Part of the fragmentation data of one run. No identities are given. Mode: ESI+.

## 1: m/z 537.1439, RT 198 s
520.244 9
429.076 9
390.102 14
373.081 11
372.078 8
371.080 53
324.005 8
310.064 11
242.042 16
241.038 100
225.026 10
224.030 24
223.028 81
211.032 8
206.023 12
205.062 8
205.021 45
177.016 10
147.982 8
136.080 8
125.034 10
110.071 9

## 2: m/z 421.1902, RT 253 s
394.142 11
340.185 10
317.072 8
305.096 10
296.984 9
291.090 8
276.008 10
256.972 12
235.066 10
227.043 14
225.044 20
208.039 9
207.034 100
204.067 9
191.057 8
190.028 25
189.022 66
181.104 11
156.039 9
114.040 11
110.077 14
93.859 9

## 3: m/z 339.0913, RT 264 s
281.134 14
246.983 15
243.051 18
233.131 20
226.042 13
225.043 88
224.034 15
207.034 100
202.113 25
195.047 16
191.151 17
190.028 20
189.023 69
172.075 17
167.149 14
161.995 17
147.985 29
134.934 13
130.063 15
105.037 14
95.089 15
84.091 13

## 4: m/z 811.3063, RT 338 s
748.425 5
679.988 5
618.826 5
586.893 5
489.824 5
457.142 4
428.135 6
427.221 4
427.133 24
426.142 30
425.200 6
425.136 100
422.930 5
416.418 5
409.160 12
367.256 6
344.005 4
219.098 5
209.104 4
189.029 5
149.023 5
102.095 4

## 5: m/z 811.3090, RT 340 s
427.139 14
426.140 24
425.136 100

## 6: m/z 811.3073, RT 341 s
559.144 5
427.139 11
426.137 35
425.136 100
359.103 5
188.101 4
129.101 4

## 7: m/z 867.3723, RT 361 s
802.860 10
733.141 10
659.075 11
648.822 10
647.020 10
565.758 9
483.256 10
456.772 11
456.160 15
455.290 13
455.169 12
454.176 28
453.167 100
438.241 11
438.199 11
437.193 22
357.207 9
295.075 11
263.889 10
167.046 11
148.105 11
139.047 9

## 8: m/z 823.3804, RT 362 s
733.996 12
712.140 18
699.008 12
692.046 12
677.021 14
629.339 12
575.144 12
573.087 15
513.347 15
443.089 16
438.194 50
437.288 14
437.195 100
432.235 13
406.246 12
402.868 14
250.925 14
204.076 14
184.069 12
175.037 13
163.021 13
119.937 15

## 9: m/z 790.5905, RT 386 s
788.626 14
663.553 11
656.164 11
607.640 11
605.565 20
605.526 12
552.130 11
522.000 11
491.159 12
356.952 10
342.157 11
291.231 12
240.099 10
185.093 12
185.075 12
184.073 100
177.073 10
175.134 14
168.039 10
117.089 20
98.919 10
86.095 12

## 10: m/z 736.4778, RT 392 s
680.844 11
620.603 13
611.264 11
582.932 10
549.480 10
548.227 12
543.323 20
438.203 43
437.194 100
436.304 13
412.977 10
398.320 11
386.871 12
380.419 14
340.292 10
322.269 13
313.275 10
283.841 11
171.003 14
168.044 10
145.101 11
122.060 13

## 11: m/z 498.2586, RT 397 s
455.219 5
383.908 4
371.174 4
314.288 4
313.276 6
204.002 4
185.075 12
184.073 100
142.944 7
125.003 14
98.996 4
98.000 6
95.086 4

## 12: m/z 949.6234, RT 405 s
810.911 5
801.294 6
782.143 5
655.247 6
519.317 6
518.381 6
518.323 6
510.069 5
498.343 13
498.264 7
497.401 7
497.343 25
496.439 5
496.339 100
416.868 5
340.295 5
339.291 6
184.074 8
154.086 7
125.001 6
104.106 17
96.044 5

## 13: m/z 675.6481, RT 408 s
620.147 15
488.014 12
475.453 15
350.380 13
350.322 15
350.239 13
349.319 100
349.183 12
348.941 12
328.965 16
327.283 12
289.001 15
276.210 13
189.054 16
187.113 18
184.123 16
184.073 42
168.042 14
160.121 12
146.992 13
127.007 14
104.107 13

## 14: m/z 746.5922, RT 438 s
606.551 15
605.550 16
603.538 12
558.350 12
523.213 17
426.067 12
386.871 12
341.306 14
340.347 17
321.237 17
319.206 12
311.258 13
267.269 12
207.008 14
185.078 12
184.075 100
167.025 14
157.872 12
133.079 14
111.114 12
97.099 12
80.082 12

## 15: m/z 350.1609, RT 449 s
303.159 18
302.158 100
269.172 7
265.289 8
244.807 8
232.079 7
218.058 8
204.049 16
202.035 24
192.047 8
191.040 56
190.031 30
189.120 8
186.092 9
182.825 9
162.036 9
159.065 7
155.087 10
146.061 27
110.082 7
109.099 7
87.028 7

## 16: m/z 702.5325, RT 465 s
605.571 25
590.353 16
563.499 24
562.479 19
503.309 21
459.748 16
406.704 17
352.214 20
342.073 14
339.904 15
300.082 16
266.245 15
253.277 15
221.143 29
184.073 100
150.142 19
148.033 16
136.091 16
134.093 18
133.087 27
89.065 18
81.068 18

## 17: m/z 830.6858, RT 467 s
830.693 14
828.523 10
742.484 9
742.273 10
690.660 9
636.587 8
624.488 8
621.342 8
589.354 9
483.349 8
470.280 8
366.148 9
264.316 9
264.276 9
223.223 8
185.077 15
184.075 100
167.008 9
142.947 9
138.058 9
125.005 10
96.970 8

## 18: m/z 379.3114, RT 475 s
379.311 100
377.359 11
366.936 15
362.351 10
359.345 14
291.236 15
279.138 15
265.169 12
264.270 12
237.139 12
222.178 10
195.090 26
194.158 15
186.095 12
184.099 12
169.074 14
168.124 9
165.081 11
155.070 17
136.948 10
136.061 12
82.941 21

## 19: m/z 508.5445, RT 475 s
508.547 100
505.336 16
470.332 13
453.169 11
417.149 12
369.336 42
350.258 11
327.212 13
318.192 13
297.306 13
284.291 18
282.319 11
273.261 11
251.124 12
215.138 11
211.053 12
177.111 11
163.055 14
161.136 12
151.979 10
140.067 11
63.066 11

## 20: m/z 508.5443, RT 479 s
508.546 100
466.359 11
383.149 9
370.339 19
369.336 56
329.314 11
314.317 11
266.031 11
257.269 13
256.259 17
237.166 14
209.133 10
202.161 10
184.070 12
172.968 9
162.066 14
151.098 11
136.123 12
123.112 11
97.106 13
95.087 11
79.056 11

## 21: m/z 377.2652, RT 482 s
343.217 68
331.309 38
261.212 39
256.221 45
255.137 50
246.074 47
220.026 60
209.240 46
208.016 59
204.084 45
196.004 38
195.093 50
188.150 41
185.136 58
184.074 52
183.089 46
182.084 100
180.139 41
172.083 75
171.000 53
169.079 45
163.997 50

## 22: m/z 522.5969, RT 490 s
522.596 100
519.513 9
519.404 10
515.985 12
461.282 10
434.317 11
425.386 13
361.333 10
347.350 10
341.363 13
339.247 11
321.091 9
300.316 10
276.117 11
274.251 11
272.318 10
271.165 11
215.080 11
184.072 23
163.105 16
134.999 11
79.981 12

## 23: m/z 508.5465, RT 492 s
508.545 100
506.409 12
505.439 13
503.773 13
409.374 15
398.162 14
369.330 12
335.203 14
304.891 12
299.139 12
293.177 14
288.819 11
285.290 15
284.289 14
282.326 13
256.263 12
242.285 13
235.111 11
191.049 11
189.011 11
162.051 14
114.089 11

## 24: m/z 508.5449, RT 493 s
508.545 100
506.362 10
465.232 9
386.133 10
379.284 8
357.663 13
355.425 10
341.283 9
256.267 19
219.063 10
207.040 8
192.958 10
174.097 10
165.158 9
162.051 11
145.135 9
135.121 10
104.009 8
97.103 9
95.088 11
88.073 9
46.948 9

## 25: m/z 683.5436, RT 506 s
667.554 12
607.398 13
497.293 12
495.398 15
354.272 27
353.708 19
353.266 100
350.315 20
350.265 14
347.888 14
310.004 16
307.120 15
283.265 11
276.134 11
264.267 11
202.059 14
194.206 12
184.075 15
177.108 12
147.052 13
86.096 16
80.049 12

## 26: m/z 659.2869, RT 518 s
659.285 100
657.448 3
655.268 3
640.338 5
640.296 5
639.313 9
638.302 3
637.293 4
591.381 4
583.316 3
583.254 11
582.243 6
527.201 4
394.089 3
337.023 6
295.116 3
275.130 3
239.050 3
191.040 3
189.174 3
184.074 3
107.076 4

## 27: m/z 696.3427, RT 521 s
677.288 5
660.286 11
659.286 100
638.305 11
637.302 20
582.244 7
581.242 22
525.183 7
393.084 4

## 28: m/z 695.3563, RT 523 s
638.309 27
637.316 39
581.239 17
580.343 14
573.439 13
553.508 19
553.260 13
552.505 34
551.500 100
532.140 15
526.191 18
455.201 13
377.281 16
369.354 12
325.215 13
285.242 12
237.221 16
229.153 13
221.231 17
184.072 35
178.117 13
149.137 14

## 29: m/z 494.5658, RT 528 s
494.566 100
492.416 5
457.334 5
445.382 7
416.289 7
395.339 6
376.294 7
363.745 8
329.218 6
295.192 7
276.888 8
270.316 6
266.128 6
262.180 7
258.275 6
164.928 7
159.064 7
151.081 8
140.065 7
137.074 7
130.092 5
120.081 7

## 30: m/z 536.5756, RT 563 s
536.577 100
534.596 11
493.333 11
435.328 8
429.195 8
322.343 8
300.288 11
300.137 9
296.107 9
284.300 17
282.319 9
282.278 14
281.258 10
275.025 8
264.276 8
251.262 9
240.235 10
221.142 11
213.108 9
189.059 10
141.934 12
95.088 10

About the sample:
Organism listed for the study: Homo sapiens
MS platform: maXis
Preparation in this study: Sputum-derived communities cultured in tubes, sectioned by depth, extracted with solvent; LC-MS/MS on a Bruker maXis.
Run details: material: sputum culture section
Study: 3D WinCF Tubes
